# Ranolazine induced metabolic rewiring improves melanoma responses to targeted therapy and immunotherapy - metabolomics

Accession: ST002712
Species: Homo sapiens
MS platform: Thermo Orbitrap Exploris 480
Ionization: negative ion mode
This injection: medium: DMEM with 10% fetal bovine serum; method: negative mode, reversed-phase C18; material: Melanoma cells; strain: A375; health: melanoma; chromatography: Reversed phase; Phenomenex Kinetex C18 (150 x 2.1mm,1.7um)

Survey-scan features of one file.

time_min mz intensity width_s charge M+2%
0.80 504.971 1.7e5 3 - -
0.80 696.932 1.7e5 5 - -
0.80 746.928 1.4e5 3 - -
0.80 936.913 1.3e5 5 - -
0.80 682.916 1.3e5 4 - -
0.81 141.020 3.9e5 3 - -
0.81 704.919 3.0e5 3 - -
0.81 558.961 2.3e5 6 - -
0.81 565.969 2.1e5 4 - -
0.81 466.954 1.9e5 8 - -
0.81 738.914 1.8e5 2 - -
0.81 652.944 1.6e5 4 - -
0.81 698.948 1.4e5 5 - -
0.81 71.013 1.0e5 2 - -
0.81 697.911 9.5e4 2 - -
0.81 536.948 9.4e4 4 - -
0.81 171.027 7.9e4 2 - -
0.81 518.967 5.6e5 9 - -
0.81 638.947 3.6e5 5 - -
0.81 97.041 2.4e5 18 - -
0.81 586.955 1.9e5 4 - -
0.81 706.935 1.7e5 4 - -
0.81 577.950 1.3e5 3 - -
0.81 664.925 1.3e5 3 - -
0.81 534.941 1.3e5 8 - -
0.81 802.895 1.2e5 4 - -
0.81 720.893 1.1e5 2 - -
0.81 894.902 1.1e5 3 - -
0.81 572.918 1.1e5 4 - -
0.81 812.899 8.3e4 3 - -
0.81 245.078 7.8e4 1 - -
0.81 179.056 7.3e4 6 - -
0.81 494.995 7.0e4 3 - -
0.81 569.934 6.7e4 3 - -
0.81 774.922 6.2e4 3 - -
0.82 622.916 1.9e5 6 - -
0.82 614.928 1.6e5 8 - -
0.82 645.937 9.1e4 4 - -
0.82 592.926 8.3e4 3 - -
0.82 574.909 8.1e4 5 - -
0.82 426.961 3.2e5 8 - -
0.82 464.959 2.6e5 10 - -
0.82 494.949 2.0e5 9 - -
0.82 570.942 1.7e5 2 - -
0.82 412.946 1.5e5 7 - -
0.82 744.912 1.5e5 6 - -
0.82 644.927 1.2e5 3 - -
0.82 533.986 1.1e5 3 - -
0.82 654.921 1.1e5 5 - -
0.82 870.884 1.1e5 3 - -
0.82 878.871 9.8e4 4 - -
0.82 731.905 9.5e4 1 - -
0.82 196.983 7.6e4 4 - -
0.82 111.020 7.1e4 8 - -
0.83 584.939 4.0e5 6 - -
0.83 616.944 1.5e5 7 - -
0.83 509.944 1.2e5 4 - -
0.83 350.945 1.2e5 5 - -
0.83 562.926 9.8e4 3 - -
0.83 402.974 9.8e4 4 - -
0.83 728.880 9.5e4 3 - -
0.83 529.940 7.6e4 3 - -
0.83 640.906 6.0e4 5 - -
0.83 846.922 5.7e4 2 - -
0.83 386.943 1.3e5 11 - -
0.83 543.938 1.2e5 2 - -
0.83 633.928 9.9e4 3 - -
0.83 590.942 8.0e4 4 - -
0.83 578.929 6.7e4 3 - -
0.83 768.873 5.8e4 5 - -
0.84 516.952 4.9e5 6 1 -
0.84 502.936 3.3e5 9 - -
0.84 608.900 1.9e5 6 - -
0.84 542.929 1.7e5 9 - -
0.84 384.951 1.4e5 8 - -
0.84 603.928 1.0e5 4 - -
0.84 638.890 6.7e4 3 - -
0.84 575.914 5.2e4 3 - -
0.84 382.956 2.8e5 15 - -
0.84 262.955 2.7e5 9 - -
0.84 690.903 1.8e5 6 - -
0.84 623.922 1.2e5 3 - -
0.84 234.981 1.1e5 19 - -
0.84 600.913 1.1e5 5 - -
0.84 648.893 1.1e5 5 - -
0.84 657.918 9.8e4 2 - -
0.84 604.935 8.9e4 4 - -
0.84 676.888 6.9e4 5 - -
0.84 528.932 6.8e4 4 - -
0.84 476.958 6.6e4 2 - -
0.84 686.869 6.1e4 5 - -
0.84 602.929 5.0e4 2 - -
0.84 84.991 6.4e5 21 - -
0.84 436.964 5.1e5 8 1 -
0.84 344.958 2.4e5 9 - -
0.84 556.944 2.4e5 7 - -
0.84 624.932 1.9e5 7 - -
0.84 532.926 1.4e5 7 - -
0.84 570.924 1.3e5 9 - -
0.84 330.943 1.2e5 11 - -
0.84 304.940 1.2e5 10 - -
0.84 71.014 9.5e4 3 - -
0.84 78.919 8.1e4 6 - -
0.84 454.930 7.6e4 6 - -
0.84 372.927 7.2e4 9 - -
0.84 344.932 6.9e4 6 - -
0.84 315.972 6.8e4 10 - -
0.84 596.879 6.2e4 3 - -
0.85 166.994 7.0e5 14 - -
0.85 662.908 1.6e5 5 - -
0.85 302.948 1.4e5 8 - -
0.85 248.939 1.2e5 11 - -
0.85 652.927 1.1e5 6 - -
0.85 730.896 9.6e4 6 - -
0.85 714.865 8.9e4 6 - -
0.85 582.922 7.0e4 4 - -
0.85 180.067 1.6e5 5 - -
0.85 580.905 9.9e4 5 - -
0.85 370.935 7.0e4 7 - -
0.86 452.938 1.2e5 6 - -
0.86 678.882 5.3e4 4 - -
0.86 540.913 1.7e5 7 - -
0.86 504.952 1.6e5 12 - -
0.86 646.877 8.2e4 7 - -
0.86 170.080 6.1e4 5 - -
0.87 244.963 1.3e5 8 - -
0.87 340.945 1.1e5 15 - -
0.87 243.062 8.3e4 5 - -
0.87 632.862 7.7e4 6 - -
0.87 294.094 6.5e4 2 - -
0.87 558.903 6.1e4 5 - -
0.87 252.083 5.7e4 4 - -
0.87 268.924 5.2e4 8 - -
0.87 434.949 4.7e5 8 - -
0.87 100.986 2.1e5 11 - -
0.87 94.981 1.4e5 13 - -
0.87 526.897 1.2e5 9 - -
0.87 220.945 1.2e5 10 - -
0.87 85.029 8.4e4 8 - -
0.87 436.907 6.8e4 6 - -
0.87 127.004 6.5e4 4 - -
0.87 670.838 5.5e4 5 - -
0.87 474.884 5.5e4 2 - -
0.87 588.835 5.4e4 5 - -
0.87 481.983 4.9e4 2 - -
0.88 352.945 4.8e5 9 1 -
0.88 354.961 4.3e5 11 - -
0.88 272.958 4.1e5 11 - -
0.88 420.933 2.7e5 10 - -
0.88 474.941 2.1e5 8 - -
0.88 300.953 1.8e5 16 - -
0.88 422.949 1.6e5 11 - -
0.88 460.925 1.4e5 9 - -
0.88 488.920 1.1e5 8 - -
0.88 528.913 7.3e4 8 - -
0.88 492.907 7.2e4 3 - -
0.88 604.867 7.0e4 5 - -
0.88 482.871 6.9e4 7 - -
0.88 610.916 6.5e4 9 - -
0.88 494.923 5.8e4 5 - -
0.88 157.123 7.0e5 2 - -
0.88 162.960 2.8e5 5 - -
0.88 392.938 2.3e5 8 - -
0.88 228.932 1.9e5 8 - -
0.88 498.902 9.3e4 6 - -
0.88 550.859 7.3e4 5 - -
0.88 135.045 5.0e4 12 - -
0.88 458.910 1.3e5 8 - -
0.88 71.014 8.8e4 3 - -
0.88 172.958 6.1e4 6 - -
0.88 400.868 5.9e4 5 - -
0.89 310.935 2.5e5 8 - -
0.89 218.950 1.5e5 22 - -
0.89 564.874 1.2e5 5 - -
0.89 152.978 9.7e4 22 - -
0.89 313.078 7.1e4 5 - -
0.89 87.020 6.4e4 63 - -
0.89 294.904 5.8e4 6 - -
0.89 128.981 5.5e4 7 - -
0.89 74.962 5.0e4 12 - -
0.90 270.942 4.3e5 9 - -
0.90 190.955 3.1e5 11 - -
0.90 378.922 1.5e5 8 - -
0.90 416.899 7.7e4 8 - -
0.90 566.890 5.9e4 6 - -
0.90 410.904 5.6e4 6 - -
0.90 512.882 4.9e4 8 - -
0.90 157.123 6.8e5 1 - -
0.90 188.939 1.2e5 9 - -
0.90 288.932 6.3e4 8 - -
0.90 408.912 5.2e4 6 - -
0.91 256.927 1.5e5 9 - -
0.91 334.896 6.9e4 6 - -
0.91 484.887 5.3e4 6 - -
0.91 233.002 5.0e4 7 - -
0.91 338.930 2.2e5 11 - -
0.91 376.907 1.4e5 8 - -
0.91 296.919 8.9e4 8 - -
0.91 444.894 8.3e4 8 - -
0.91 594.885 7.5e4 4 - -
0.91 446.910 7.5e4 9 - -
0.91 262.929 6.1e4 9 - -
0.91 522.863 6.0e4 7 - -
0.92 162.960 2.6e5 5 - -
0.92 182.989 2.1e5 8 - -
0.92 164.978 1.3e5 9 - -
0.92 258.942 8.1e4 12 - -
0.92 290.924 6.1e4 11 - -
0.92 362.891 5.8e4 7 - -
0.92 122.968 5.5e4 5 - -
0.92 206.950 5.3e4 5 - -
0.92 180.926 5.0e4 8 - -
0.93 71.014 1.0e5 2 - -
0.93 222.937 1.0e5 12 - -
0.94 450.944 6.0e4 8 - -
0.94 122.025 5.1e4 6 - -
0.94 75.009 3.9e5 2 - -
0.94 406.917 8.1e4 13 - -
0.94 85.029 6.7e4 2 - -
0.94 490.936 5.0e4 16 - -
0.95 142.020 6.7e5 2 - -
0.96 227.401 1.2e5 2 - -
0.97 166.994 4.6e5 8 - -
0.98 176.984 7.4e4 25 - -
0.99 532.947 5.9e4 5 - -
0.99 142.020 6.3e5 1 - -
1.00 141.014 1.2e5 4 - -
1.01 75.009 4.2e5 2 - -
1.01 101.061 1.8e5 50 - -
1.01 95.025 1.2e5 16 - -
1.02 86.025 2.3e5 24 - -
1.02 134.047 4.1e5 2 - -
1.02 227.401 9.5e4 2 - -
1.03 267.074 5.7e4 3 - -
1.03 85.029 8.0e4 4 - -
1.03 132.923 5.0e4 54 - -
1.04 134.047 5.4e5 6 - -
1.04 84.009 8.0e4 29 - -
1.04 283.029 5.5e4 10 - -
1.04 282.084 6.5e4 2 - -
1.05 68.014 3.3e5 14 - -
1.06 368.940 5.3e4 24 - -
1.06 75.009 4.0e5 4 - -
1.06 98.025 2.8e5 14 - -
1.06 109.041 1.5e5 8 - -
1.06 92.025 9.8e4 43 - -
1.06 86.025 2.2e5 1 - -
1.09 86.025 2.0e5 1 - -
1.10 227.401 8.0e4 1 - -
1.10 91.030 6.2e4 18 - -
1.11 75.009 3.7e5 3 - -
1.11 317.977 1.2e5 38 - -
1.12 74.025 3.4e5 2 - -
1.12 98.025 3.0e5 3 - -
1.12 125.036 5.6e4 39 - -
1.12 68.014 3.5e5 15 - -
1.12 86.025 2.4e5 3 - -
1.12 95.025 1.3e5 33 - -
1.12 107.025 6.1e4 31 - -
1.14 299.006 6.5e4 15 - -
1.15 98.025 3.0e5 3 - -
1.15 109.041 1.5e5 5 - -
1.15 85.004 1.3e5 14 - -
1.15 170.024 5.5e4 10 - -
1.16 134.047 6.0e5 3 1 -
1.16 246.075 6.1e4 18 - -
1.16 89.024 5.2e5 26 - -
1.16 121.030 3.2e5 36 - -
1.16 96.009 6.2e4 41 - -
1.16 164.072 3.3e5 8 - -
1.17 74.025 3.7e5 8 - -
1.17 103.015 9.6e4 55 - -
1.18 75.009 4.0e5 2 - -
1.19 97.041 2.0e5 6 - -
1.19 262.976 4.9e4 15 - -
1.19 75.009 4.8e5 3 1 -
1.19 217.003 3.5e5 36 - -
1.19 101.024 3.3e5 12 - -
1.19 115.051 3.0e5 28 - -
1.19 86.025 2.3e5 4 - -
1.19 65.015 9.0e4 42 - -
1.19 136.052 6.3e4 22 - -
1.19 76.988 6.1e4 14 - -
1.20 113.036 1.6e5 14 - -
1.20 82.030 7.2e4 50 - -
1.21 116.972 1.4e5 10 - -
1.22 97.041 2.0e5 5 - -
1.24 157.123 7.0e5 4 - -
1.25 164.072 3.3e5 4 - -
1.25 85.004 1.3e5 2 - -
1.25 101.024 3.0e5 3 - -
1.26 75.009 4.2e5 3 - -
1.27 101.024 3.0e5 2 - -
1.27 86.025 2.3e5 3 - -
1.29 227.401 5.8e4 1 - -
1.29 74.025 3.8e5 6 - -
1.29 115.051 2.9e5 3 - -
1.29 99.020 1.6e5 37 - -
1.30 164.072 4.1e5 5 - -
1.30 98.025 3.1e5 8 - -
1.30 75.009 4.3e5 12 - -
1.31 96.970 4.4e5 11 - -
1.31 69.009 1.2e5 54 - -
1.32 181.009 2.5e5 1 - -
1.32 115.076 1.4e5 12 1 -
1.32 101.024 3.0e5 2 - -
1.32 84.991 2.0e5 2 - -
1.32 227.401 5.7e4 1 - -
1.33 96.970 4.0e5 2 - -
1.33 181.009 2.5e5 2 - -
1.34 115.040 2.3e5 10 - -
1.34 129.056 2.1e5 2 - -
1.34 164.072 3.9e5 3 - -
1.36 181.009 2.2e5 10 - -
1.36 115.040 2.4e5 2 - -
1.36 72.993 1.0e5 51 - -
1.36 91.004 5.0e4 47 - -
1.37 98.025 2.6e5 1 - -
1.38 74.025 3.3e5 1 - -
1.39 87.009 2.1e5 1 - -
1.39 97.041 1.8e5 3 - -
1.39 98.025 2.8e5 4 - -
1.40 86.025 2.3e5 3 - -
1.40 116.972 1.0e5 22 - -
1.41 74.025 3.4e5 3 - -
1.41 87.009 2.0e5 2 - -
1.42 129.056 2.0e5 9 - -
1.42 85.004 1.3e5 10 - -
1.43 157.123 7.0e5 14 - -
1.43 68.014 2.9e5 10 - -
1.43 97.041 1.8e5 9 - -
1.43 115.040 2.2e5 3 - -
1.44 89.024 4.6e5 19 1 -
1.44 113.036 1.5e5 16 - -
1.46 74.025 3.5e5 4 - -
1.47 115.051 3.1e5 19 - -
1.47 143.108 2.1e5 9 - -
1.47 227.401 5.7e4 4 - -
1.47 96.970 3.2e5 2 - -
1.47 86.025 2.2e5 9 - -
1.48 96.960 8.3e4 48 - -
1.48 101.024 3.0e5 10 - -
1.51 114.020 1.1e5 45 - -
1.52 101.061 1.3e5 2 - -
1.52 101.024 3.1e5 1 - -
1.52 72.009 1.5e5 58 - -
1.52 227.399 5.3e4 4 - -
1.53 98.025 2.9e5 7 - -
1.53 68.014 2.7e5 6 - -
1.54 74.025 3.6e5 28 - -
1.54 99.020 1.4e5 4 - -
1.54 171.139 1.4e5 4 - -
1.55 194.906 2.5e5 27 - -
1.55 177.968 1.9e5 15 - -
1.55 84.991 1.5e5 13 - -
1.55 202.987 1.4e5 36 - -
1.56 177.968 1.7e5 3 - -
1.56 98.025 2.7e5 3 - -
1.57 116.035 9.1e4 54 - -
1.57 316.979 9.0e4 17 - -
1.57 129.056 2.1e5 3 - -
1.59 96.970 2.5e5 3 - -
1.59 86.025 2.2e5 3 - -
1.59 99.020 1.3e5 3 - -
1.59 303.961 6.7e4 49 - -
1.59 112.986 4.5e5 5 - -
1.59 236.971 3.8e5 24 1 15
1.59 221.958 1.5e5 35 - -
1.60 302.963 6.2e4 19 - -
1.60 129.056 2.0e5 1 - -
1.60 220.960 1.5e5 19 - -
1.60 115.076 1.4e5 14 1 -
1.60 174.955 1.1e5 20 - -
1.60 176.970 5.5e4 19 - -
1.62 121.030 2.6e5 24 - -
1.63 89.024 4.8e5 3 - -
1.63 115.051 2.9e5 2 - -
1.64 157.123 6.9e5 7 - -
1.64 134.895 5.4e4 17 - -
1.65 68.014 2.4e5 5 - -
1.65 117.019 9.7e4 61 - -
1.65 222.956 6.0e4 19 - -
1.65 99.020 1.3e5 4 - -
1.66 115.051 2.6e5 1 - -
1.66 85.004 1.3e5 9 - -
1.67 75.009 4.0e5 17 - -
1.67 95.025 9.9e4 5 - -
1.67 113.036 1.3e5 14 - -
1.68 115.051 2.9e5 1 - -
1.68 68.014 2.5e5 4 1 -
1.68 101.061 1.3e5 6 1 -
1.69 99.020 1.3e5 2 - -
1.69 113.024 9.8e4 9 - -
1.70 143.991 5.1e4 18 - -
1.70 98.025 2.7e5 14 - -
1.70 129.056 2.5e5 6 - -
1.73 157.051 1.3e5 2 - -
1.73 127.040 1.1e5 50 - -
1.73 112.986 5.6e5 7 - -
1.73 97.041 1.9e5 18 - -
